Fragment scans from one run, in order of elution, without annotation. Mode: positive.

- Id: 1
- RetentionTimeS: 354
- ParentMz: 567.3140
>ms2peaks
> 565.300 100
> 567.315 99
> 565.358 32
> 379.206 20
> 564.351 16
> 487.352 9
> 393.224 8
> 379.276 7
> 183.116 6
> 193.004 6
> 298.187 6
> 193.073 5
> 400.164 5
> 97.070 5
> 307.105 5
> 152.072 5
> 223.022 5
> 327.182 5

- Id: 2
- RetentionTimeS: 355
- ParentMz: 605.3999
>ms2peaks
> 425.342 100
> 605.398 51
> 603.382 41
> 426.335 25
> 407.326 22
> 321.239 19
> 183.122 18
> 333.206 16
> 312.215 16
> 335.224 16
> 415.275 16
> 371.259 14
> 603.261 14
> 175.112 14
> 307.152 14
> 180.110 13
> 317.210 13
> 531.355 13

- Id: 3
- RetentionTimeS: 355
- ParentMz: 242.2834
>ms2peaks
> 242.286 100
> 201.115 9
> 216.106 7
> 79.053 7
> 209.162 7
> 203.062 6
> 212.209 6
> 168.862 6
> 226.165 6
> 85.044 6
> 238.154 6
> 124.088 5
> 200.122 5
> 85.098 5
> 150.101 5
> 167.105 5
> 225.123 5
> 156.025 5

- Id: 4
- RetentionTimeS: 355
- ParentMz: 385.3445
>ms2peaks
> 282.281 100
> 385.343 13
> 283.287 13
> 347.254 6
> 152.999 4
> 186.074 4
> 238.091 4
> 241.213 4
> 253.209 4
> 363.187 4
> 101.062 4
> 321.275 4
> 369.305 4
> 203.178 4
> 305.183 4
> 310.687 4
> 340.201 4
> 267.235 3

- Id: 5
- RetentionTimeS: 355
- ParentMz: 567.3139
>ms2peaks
> 567.314 100
> 565.298 53
> 565.358 29
> 391.202 10
> 379.205 9
> 271.159 8
> 564.372 8
> 564.409 6
> 171.104 6
> 393.219 6
> 183.098 6
> 275.199 5
> 314.201 5
> 377.192 5
> 437.202 5
> 487.375 5
> 187.143 5
> 197.127 5

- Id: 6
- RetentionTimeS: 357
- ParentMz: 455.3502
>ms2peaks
> 455.354 100
> 453.307 50
> 175.114 15
> 205.156 14
> 147.114 14
> 83.090 12
> 107.085 12
> 109.098 12
> 151.112 11
> 95.088 11
> 135.118 11
> 396.263 10
> 377.330 10
> 395.247 10
> 217.118 10
> 417.321 10
> 439.349 10
> 419.336 9

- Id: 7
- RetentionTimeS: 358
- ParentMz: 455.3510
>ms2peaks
> 455.348 100
> 453.299 38
> 453.327 32
> 135.120 19
> 437.335 19
> 319.203 18
> 437.293 16
> 161.131 15
> 99.043 14
> 147.114 14
> 259.144 14
> 137.100 13
> 145.101 13
> 395.266 13
> 173.120 12
> 275.166 12
> 323.227 12
> 133.099 11

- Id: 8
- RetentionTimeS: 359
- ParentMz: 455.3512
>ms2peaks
> 437.346 100
> 439.354 86
> 453.328 86
> 439.282 79
> 229.165 73
> 147.116 68
> 453.286 65
> 205.194 64
> 197.129 63
> 121.101 58
> 419.334 54
> 439.317 54
> 159.127 50
> 421.350 49
> 95.091 48
> 309.143 44
> 161.136 41
> 177.119 39

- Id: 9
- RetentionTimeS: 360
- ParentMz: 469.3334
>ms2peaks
> 469.330 100
> 467.319 40
> 467.276 25
> 453.341 17
> 335.129 12
> 133.102 12
> 407.273 11
> 331.184 10
> 455.350 10
> 125.098 10
> 151.106 10
> 173.131 10
> 466.326 10
> 435.304 10
> 455.315 10
> 135.114 9
> 160.118 9
> 181.122 9

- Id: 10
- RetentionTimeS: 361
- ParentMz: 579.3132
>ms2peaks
> 579.316 100
> 577.335 34
> 577.402 10
> 576.309 6
> 391.210 4
> 307.227 4
> 435.193 4
> 283.225 4
> 393.220 4
> 285.023 4
> 95.086 3
> 484.369 3
> 293.211 3
> 333.199 3
> 123.084 3
> 565.382 3
> 576.417 3
> 209.075 3

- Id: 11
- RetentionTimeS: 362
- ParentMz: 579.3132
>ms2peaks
> 579.315 100
> 577.331 41
> 576.324 9
> 393.218 5
> 156.011 3
> 227.128 3
> 262.149 3
> 285.024 3
> 543.255 3
> 201.153 3
> 435.195 3
> 558.413 3
> 250.788 3
> 398.705 3
> 236.163 3
> 285.081 3
> 518.517 3
> 277.230 2

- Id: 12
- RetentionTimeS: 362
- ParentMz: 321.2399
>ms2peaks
> 321.237 100
> 319.225 44
> 319.267 9
> 298.706 9
> 265.098 7
> 203.109 7
> 305.245 7
> 133.098 6
> 297.703 6
> 97.098 6
> 137.031 6
> 261.844 5
> 273.214 5
> 280.187 5
> 307.273 5
> 239.070 5
> 85.065 5
> 233.083 5
